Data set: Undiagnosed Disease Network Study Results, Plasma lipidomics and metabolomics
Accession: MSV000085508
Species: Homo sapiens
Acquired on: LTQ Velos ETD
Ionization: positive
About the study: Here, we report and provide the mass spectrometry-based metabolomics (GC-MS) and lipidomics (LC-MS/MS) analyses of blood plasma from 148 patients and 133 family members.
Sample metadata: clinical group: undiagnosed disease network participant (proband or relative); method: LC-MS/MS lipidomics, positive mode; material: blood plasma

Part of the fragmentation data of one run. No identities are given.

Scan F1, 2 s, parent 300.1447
strong (>30%): 283.1757 282.2784 258.2943
medium (5-30%): 126.0239 167.9505 297.9363 196.1332 182.8924 186.1786 109.1377 145.9045 132.0445 257.1109 267.9602 240.1345 188.0179 106.0686 139.9461

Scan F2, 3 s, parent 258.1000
strong (>30%): 241.0443 240.1818 98.9069
medium (5-30%): 223.1666 214.2071 216.1610 215.0450 59.0827 128.0995 139.0860 226.1910 155.0696 185.9776 212.1060 230.0443 164.9433 162.1358 152.0441

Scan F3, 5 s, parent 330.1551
strong (>30%): 206.9985 185.9860
medium (5-30%): 145.0642 313.0485 312.2604 302.8309 258.1492 284.1653
weak (<5%): 269.1432 272.2189 306.9696 245.0092 187.0829 270.2094 285.0518 320.8867 217.1451 267.0691

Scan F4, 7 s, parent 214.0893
strong (>30%): 196.0589 197.0550 144.0911
medium (5-30%): 194.7838 158.0556 172.1109 179.1585 138.0944 211.0387 166.0082 209.0412 114.0488 186.0896 178.2138 99.0885 58.0117
weak (<5%): 136.9212

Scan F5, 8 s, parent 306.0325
strong (>30%): 306.0328 138.9928
medium (5-30%): 120.9821 148.9884 265.9904
weak (<5%): 226.8859 275.9863 288.0224 247.9790

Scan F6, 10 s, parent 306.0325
strong (>30%): 288.9688 288.2089 278.7958
medium (5-30%): 270.2904 260.1489 243.0217 229.2163 271.2103 123.0594 215.1140 168.9561 279.7606 225.2628 246.0080 145.0315 262.7899 219.1480 265.0151

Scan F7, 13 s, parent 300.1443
strong (>30%): 283.1283 282.2221 164.9498
medium (5-30%): 182.9745 212.0818 242.0544 106.0803 264.1158 214.8603 268.1485 206.0249 237.9498 167.9010 254.0612 223.9310 205.1966 258.2707 232.2160

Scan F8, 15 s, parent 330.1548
strong (>30%): 207.1708 186.0912
medium (5-30%): 312.2538 313.2955 258.0963 145.0555 272.2050 187.1132 268.3319 320.8724
weak (<5%): 285.1570 302.9835 295.2487 245.2856 252.1077 238.7979 124.0531 284.3073

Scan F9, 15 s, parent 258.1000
strong (>30%): 241.0955 240.0785 98.9988
medium (5-30%): 215.1060 216.9044 216.0833 186.1747 129.0076 154.1485 121.0269 82.1021 230.2675 208.1806 228.1853 96.9464
weak (<5%): 113.0341 181.1486 213.1692

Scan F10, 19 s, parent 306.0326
strong (>30%): 306.0327 138.9927
medium (5-30%): 120.9820 148.9883 265.9904
weak (<5%): 226.8857 275.9857 247.9792 288.0222

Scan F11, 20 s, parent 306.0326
strong (>30%): 289.0255 288.1524 278.9861 287.1922 264.8684 208.2073
medium (5-30%): 270.0768 219.0170 242.8590 278.1964 291.0146 263.8811 120.9960 271.1817 169.0358 277.0700 157.0204 229.9879

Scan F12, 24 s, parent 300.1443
strong (>30%): 283.2141 282.3174
medium (5-30%): 265.3201 223.1907 240.8301 226.2481 254.2748 193.8901 264.1628 280.0888
weak (<5%): 179.0323 165.1351 257.0623 128.1320 259.0049 271.2617 142.9180 231.9620

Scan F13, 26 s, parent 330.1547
strong (>30%): 207.0737 186.0439
medium (5-30%): 313.0971 312.2310 272.1483 145.0917 165.0040 271.0678
weak (<5%): 268.0628 302.9925 154.9623 169.0854 245.0829 311.2014 182.8541 297.9426 209.1169 288.8486

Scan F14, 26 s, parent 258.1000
strong (>30%): 241.1795 240.1437
medium (5-30%): 134.0366 98.9633 213.1432 249.8615 200.0903 202.2160 181.1342 116.0567
weak (<5%): 169.0120 223.2677 183.1915 144.0793 216.9882 151.9322 198.0914 178.9767

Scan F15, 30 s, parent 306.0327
strong (>30%): 306.0327 138.9927
medium (5-30%): 120.9820 148.9883 265.9904
weak (<5%): 226.8856 275.9861 247.9787 288.0228

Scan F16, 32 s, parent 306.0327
strong (>30%): 289.2535 288.2454 271.1867
medium (5-30%): 287.1041 243.1920 121.0028 268.1423 123.1061 113.0459 167.1625 283.0136 276.9585 142.1135 172.1251 213.1890 225.1976 74.1087 197.1866

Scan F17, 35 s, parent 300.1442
strong (>30%): 283.0443
medium (5-30%): 254.0317 265.0340 240.2142 177.1716 196.0531 212.0043 133.0836 130.9913 168.1608 258.8667 209.0425
weak (<5%): 266.1700 239.2013 115.9902 180.1882 236.8593 97.1158

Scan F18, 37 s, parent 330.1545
strong (>30%): 207.0615 186.0123
medium (5-30%): 313.1167 272.2254 145.1458 312.1905 258.2221 165.1023 302.8420 208.0827
weak (<5%): 169.1005 288.1265 284.2084 256.1793 277.1070 270.2112 265.0337 266.9779

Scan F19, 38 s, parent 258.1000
strong (>30%): 241.1664 240.2242
medium (5-30%): 199.0468 239.2703 97.0447 198.1446 213.1711 99.0658 216.0740 196.9590 134.9724 114.0065 168.0997 157.1582
weak (<5%): 230.2355 148.1530 116.1444 231.0577

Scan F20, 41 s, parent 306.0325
strong (>30%): 306.0326 138.9927
medium (5-30%): 120.9820 148.9882 265.9903
weak (<5%): 226.8856 275.9858 288.0222 247.9787

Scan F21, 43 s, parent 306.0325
strong (>30%): 289.1929 288.2184 279.1533
medium (5-30%): 242.1631 247.1073 246.1732 264.1622 248.2087 133.1591 221.0731 150.8130 255.0858 121.0603 181.0897 270.2008 169.0544 276.1940 206.1795

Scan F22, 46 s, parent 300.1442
strong (>30%): 283.0823 282.1921 255.2469
medium (5-30%): 209.1027 240.0052 243.1951 167.9159 212.1362 117.0033 147.0261 265.0104 180.9099 258.9467 246.1628 241.1530 97.1276 237.1147 109.0038

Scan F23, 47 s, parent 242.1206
strong (>30%): 224.0847 200.0070 225.0647
medium (5-30%): 183.9165 182.0145 200.9245 207.1255 170.1405 210.1522 106.0118 186.1259 144.0750 179.0777 155.0219 214.2007
weak (<5%): 130.9632 180.1495 88.0998

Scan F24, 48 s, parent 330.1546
strong (>30%): 207.1198 185.9700
medium (5-30%): 311.9642 313.1136 272.2014 145.0949 321.0541 258.0941
weak (<5%): 295.0886 232.0880 244.7432 122.9693 270.1152 271.2241 259.1227 254.0351 165.0404 289.9601

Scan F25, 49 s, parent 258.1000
strong (>30%): 241.1693 240.2316 99.0237 222.8459
medium (5-30%): 199.7651 186.1810 213.1278 212.0210 230.2891 211.0933 173.0580 156.0330 134.0715 153.1166 158.0967 234.9998 195.1567 181.1034

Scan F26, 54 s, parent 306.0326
strong (>30%): 306.0327 138.9927
medium (5-30%): 120.9820 148.9883 265.9904 226.8858
weak (<5%): 275.9861 288.0223 247.9793 164.9297

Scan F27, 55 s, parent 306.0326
strong (>30%): 289.1056 288.1254
medium (5-30%): 121.0471 287.3140 270.3129 264.1234 123.1144 247.2970 248.1785 279.0468 228.2809 221.1001 261.3224 263.0844 185.1400 124.1178 172.0741 147.0302

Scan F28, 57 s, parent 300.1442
strong (>30%): 282.2084 283.1414
medium (5-30%): 272.1737 240.1154 168.1778 176.0863 254.2280 263.2151 126.9276 180.8206 195.1035 241.9599 200.0872
weak (<5%): 255.2692 106.1301 169.2167 196.0692 112.1149

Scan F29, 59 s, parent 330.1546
strong (>30%): 207.0852 186.0111
medium (5-30%): 312.3194 258.1451 313.2651 302.9201 145.0909 227.2552 187.1071 205.8415 270.1128
weak (<5%): 123.9938 269.3023 137.0503 253.9954 197.0612 192.1620 228.1096

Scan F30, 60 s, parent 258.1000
strong (>30%): 240.8507 98.9807
medium (5-30%): 231.1058 181.0917 216.9308 223.0736 198.9517 212.1424
weak (<5%): 182.0055 216.2643 187.0789 239.2198 222.1617 230.0225 140.0591 157.1677 234.9564 201.0829

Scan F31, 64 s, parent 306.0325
strong (>30%): 306.0327 138.9927
medium (5-30%): 120.9820 148.9883 265.9904
weak (<5%): 226.8859 275.9860 288.0227 247.9787

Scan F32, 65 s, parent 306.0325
strong (>30%): 289.0549 288.1359 221.0366 271.1543 278.9041
medium (5-30%): 190.9509 169.0455 208.1825 178.9375 243.8369 269.8988 175.1713 243.2123 121.1491 265.9546 232.1849 212.1032 151.0723

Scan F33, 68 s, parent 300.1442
strong (>30%): 283.0908 282.1581
medium (5-30%): 106.0520 227.2003 265.1968 285.0975 264.2303 136.0085 239.2218 242.1123 254.2547 255.8523 194.8610 291.1913 93.1197 135.0912
weak (<5%): 114.0137 155.0146

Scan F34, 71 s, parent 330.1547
strong (>30%): 207.0656 330.1567
medium (5-30%): 185.9951 313.1851 272.1622 145.0375 258.0263 312.1759 267.1576 288.2634
weak (<5%): 206.2497 253.1365 187.0066 271.1245 311.0019 302.9279 295.1697 245.0413

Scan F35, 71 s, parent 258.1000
strong (>30%): 241.1240 240.0834 182.0656 216.8307 199.1275 186.1888 98.9139 222.2709
medium (5-30%): 195.2190 158.0699 223.0102 122.9935 114.0833 107.0488 168.8905 196.0175 164.1879 181.0946

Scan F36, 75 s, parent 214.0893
strong (>30%): 197.1010 196.1613
medium (5-30%): 141.1275 186.1090 164.1926 172.2020 156.9484 154.1703 146.0636
weak (<5%): 142.0846 178.0291 158.0152 114.0939 137.0050 99.1036 171.0483 95.0995 155.0895

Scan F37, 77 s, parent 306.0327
strong (>30%): 306.0327 138.9927
medium (5-30%): 120.9820 148.9883 265.9905 226.8858
weak (<5%): 275.9859 247.9784 288.0230 164.9297

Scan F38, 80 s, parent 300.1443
strong (>30%): 283.1921 282.2604 240.0860
medium (5-30%): 154.1794 149.1210 177.1196 272.1969 168.0504 216.0078 195.2294 266.2540 158.8290 204.2050 265.1978 180.9904 268.2115 200.1891 256.2551

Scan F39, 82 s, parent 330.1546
strong (>30%): 207.1821
medium (5-30%): 186.0352 313.1656 312.3570 272.1268 258.1355 145.0545 269.1620 244.9537 295.1411 299.7935
weak (<5%): 186.9879 267.1035 206.1002 255.1256 302.8629 268.2483 171.1683

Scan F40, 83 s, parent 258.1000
strong (>30%): 240.1626 241.1203 98.9998 223.1823
medium (5-30%): 213.0948 216.1287 182.0347 168.2041 199.2522 185.9906 135.1646 89.0610 175.1110 143.0206 216.9394 204.1947 103.0625 212.0672

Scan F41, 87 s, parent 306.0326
strong (>30%): 306.0331 138.9929
medium (5-30%): 120.9822 148.9885 265.9909 226.8860
weak (<5%): 288.0231 275.9863 247.9796 164.9298

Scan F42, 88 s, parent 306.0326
strong (>30%): 289.0564 288.2734 260.1506 221.0969 278.9703 264.2474 246.0984
medium (5-30%): 218.2474 245.1201 243.9456 197.1893 139.1110 263.2156 122.0939 271.1541 169.0903 243.1223 123.1025

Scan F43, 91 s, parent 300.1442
strong (>30%): 283.1079 282.1313
medium (5-30%): 168.0815 240.7305 254.1716 272.1930 215.0844 222.9344 145.9827 111.0418 220.1248 171.7871 182.1836
weak (<5%): 200.2361 170.0333 165.0153 195.1888 143.0286

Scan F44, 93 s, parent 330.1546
strong (>30%): 207.0415
medium (5-30%): 313.1448 186.0746 272.2161 312.1930 145.1295 289.1267 302.8230
weak (<5%): 165.0553 270.0684 295.2605 140.9230 266.8643 258.0500 247.2251 244.7931 254.9795 287.9438

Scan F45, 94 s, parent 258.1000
strong (>30%): 240.9825 239.8705
medium (5-30%): 99.0094 217.0924 154.9862 223.0884 198.1579 183.1529 184.2310 235.0464 167.0654 106.0441 165.1880 162.1133 170.9476 111.1102 212.2646
weak (<5%): 215.2430

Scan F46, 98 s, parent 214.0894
strong (>30%): 197.1777 114.0957 196.1150
medium (5-30%): 154.1965 139.0097 171.1883 179.2171 130.1340 185.2344 155.0771 88.9899 178.0501 138.0946 182.1180
weak (<5%): 99.0278

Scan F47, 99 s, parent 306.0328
strong (>30%): 306.0330 138.9928
medium (5-30%): 120.9821 148.9884 265.9905 226.8860
weak (<5%): 275.9860 288.0228 247.9794 164.9296

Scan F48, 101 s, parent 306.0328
strong (>30%): 288.3301 289.2124 278.9907 287.2150
medium (5-30%): 114.8652 278.3242 262.1537 247.3132 169.1300 243.9538 172.0808 269.9611 264.3047 176.9497 245.1845 235.2962 168.0667 206.0255

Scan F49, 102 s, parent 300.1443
strong (>30%): 283.1232 282.2590
medium (5-30%): 194.1732 240.1064 254.2916 262.9354 264.1776 247.1674 200.1286 265.1668 165.0649 123.9272 57.0078 211.1258 183.1911 237.0191 259.1620
weak (<5%): 256.0886

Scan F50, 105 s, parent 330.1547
strong (>30%): 207.0974
medium (5-30%): 313.1848 312.1651 186.0481 272.1780 145.0384 295.1072 268.1660 271.1640
weak (<5%): 252.1280 253.1247 169.0823 302.9971 266.9688 187.0039 284.3138 195.0263 122.9844

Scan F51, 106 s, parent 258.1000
strong (>30%): 241.0895 240.1864
medium (5-30%): 198.1561 199.1825 217.0312 181.1063 216.2232 168.2097 231.0432 151.8990 215.1091 221.8578 137.0605 182.1544 166.1133
weak (<5%): 82.0652 226.2795 138.0340

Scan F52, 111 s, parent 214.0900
strong (>30%): 196.1063 197.0795 172.1386 157.9530
medium (5-30%): 142.0269 138.1837 152.2008 129.9509 155.9105 179.1861 97.0795 115.0573 170.8992 170.1525
weak (<5%): 169.1455 114.0838 168.0538 108.1285

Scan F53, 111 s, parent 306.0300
strong (>30%): 306.0326
medium (5-30%): 138.9927 120.9820 148.9882
weak (<5%): 226.8856 265.9903 247.9785 275.9851 288.0225 164.9298

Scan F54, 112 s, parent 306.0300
strong (>30%): 288.1936 288.8772 270.2086 279.0637
medium (5-30%): 194.2065 246.0526 260.0352 243.9508 224.0357 183.0703 243.1894 165.1747 220.9858 168.9689 271.1623 248.1422 297.0735 245.1819

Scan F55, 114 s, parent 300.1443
strong (>30%): 282.9973 282.0659
medium (5-30%): 168.1295 258.9407 240.2892 254.1581 265.1767 116.0003 195.8617 157.0026 99.0662 165.1298 136.9723 241.1490 215.1123
weak (<5%): 180.8756 236.8617 252.0433

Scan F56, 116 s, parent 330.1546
strong (>30%): 207.0507 185.9586
medium (5-30%): 313.1867 272.2005 145.0355 258.0746 312.2411 284.2745 295.1198 253.1214
weak (<5%): 187.0152 270.2713 112.0116 268.2460 213.1090 254.0537 286.1404 182.8903

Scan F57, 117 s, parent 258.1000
strong (>30%): 241.0708 240.0894
medium (5-30%): 200.0517 186.0485 99.0001 180.9295 216.9312 190.0471 199.0549 113.0305 142.0641 151.1280 197.1483 138.0017 200.7762 223.2079 214.7721
weak (<5%): 111.0796

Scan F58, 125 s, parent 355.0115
strong (>30%): 309.0518 337.0575 295.0934 293.1354
medium (5-30%): 311.1001 247.2211 310.0843 239.0474
weak (<5%): 245.3082 313.2063 296.1651 229.2139 338.3138 147.1744 207.0389

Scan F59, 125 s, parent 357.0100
strong (>30%): 357.0084
medium (5-30%): 296.9873 311.0030 247.0925
weak (<5%): 267.0127 252.9970 143.0817 295.0086 338.9973 313.0182 316.8586 295.9934 310.0086 229.0820 240.9969

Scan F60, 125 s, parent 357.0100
strong (>30%): 311.0444 339.1277 297.0198 294.9567
medium (5-30%): 313.1532 338.2604 247.1263 312.0110 241.0755 310.0749 296.0255 340.0461
weak (<5%): 267.1603 278.2870 298.1529 321.2931 337.2542 308.8825

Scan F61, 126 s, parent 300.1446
strong (>30%): 283.1470 282.1713 256.1074 274.2005
medium (5-30%): 272.0535 168.0153 170.1882 197.1199 223.0284 212.2704 165.9923 229.0510 272.8861 160.1601 102.0939 257.2567 265.0954 183.8463

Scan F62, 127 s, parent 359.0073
strong (>30%): 313.0268 341.0973 298.9861
medium (5-30%): 297.1053 315.0073 247.1131 312.0370 339.0952 340.0865 243.0729 298.0157 314.0300 269.0569
weak (<5%): 342.1563 145.0574 296.2617 213.1520 267.2233

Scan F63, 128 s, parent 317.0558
strong (>30%): 271.0744 299.1259 289.1398
medium (5-30%): 272.1873
weak (<5%): 290.2125 256.2726 291.0039 255.1123

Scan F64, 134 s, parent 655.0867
strong (>30%): 339.0359 609.0657
medium (5-30%): 637.2316
weak (<5%): 591.1902 623.1421 530.1140 638.0488 595.2449 299.1896 357.3038 339.9391 557.0795 636.3642 611.4117 317.1740 301.1343 575.5199 365.2197

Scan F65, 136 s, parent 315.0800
strong (>30%): 297.0916 269.1486 255.1271 287.1006
medium (5-30%): 254.2145 271.0721 298.1271 187.1528 256.2567 283.1681 211.1263 273.0973 295.0847 295.9113
weak (<5%): 240.9505 151.0437 279.1131 243.0216

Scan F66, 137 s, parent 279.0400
strong (>30%): 261.0151 215.0670 247.0090 201.0198 197.0391 183.0060 205.0017
medium (5-30%): 243.0360 229.0911 148.9505

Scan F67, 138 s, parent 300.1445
strong (>30%): 283.1441 282.1237
medium (5-30%): 272.1291 254.1201 258.0673 256.1992 280.9965 198.1153 199.8185 268.1039 285.0798 236.2820 265.1241 114.0427 156.9074 268.9689
weak (<5%): 227.1483 271.1484

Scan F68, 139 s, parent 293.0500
strong (>30%): 215.0254 260.9910 275.0010 197.0013
medium (5-30%): 159.9951 243.0053

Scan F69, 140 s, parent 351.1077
strong (>30%): 211.0938 333.2491
medium (5-30%): 210.1818 218.0660 171.0130 305.3422 172.1481 162.8999 309.1707 293.1406 319.2623 331.3494 251.1931 219.2057 193.1324 212.1716 291.1350 230.1547

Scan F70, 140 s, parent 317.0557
strong (>30%): 299.1212 271.0300 289.1968
medium (5-30%): 256.1658 300.0924 189.1345 285.1066 271.9744 273.1195 133.0110
weak (<5%): 256.9967 281.2076 291.0984 218.1652 298.0745 210.9272 270.2521 163.0360

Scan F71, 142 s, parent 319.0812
strong (>30%): 256.0967 302.1021 284.0916
medium (5-30%): 188.0703 110.0647 301.1192 274.1070 290.0653 155.0619 166.0494 308.7133 271.1663
weak (<5%): 218.8338 291.0619 310.9108 272.1738 133.0842

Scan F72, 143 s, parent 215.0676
strong (>30%): 118.9715
medium (5-30%): 100.9793 83.0553 164.9634 96.9563 71.0506
weak (<5%): 197.0898 136.9810 183.0227 184.9920

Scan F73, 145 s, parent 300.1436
strong (>30%): 283.1615
medium (5-30%): 268.1015 200.1289
weak (<5%): 118.1152 139.0640 272.1788

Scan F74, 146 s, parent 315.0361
strong (>30%): 283.0073 297.1193
medium (5-30%): 254.1362 287.1871 269.1298 255.1588 298.1945 186.9819 219.0456
weak (<5%): 296.2990 283.9078 300.1001 177.0943 227.0591 182.0947
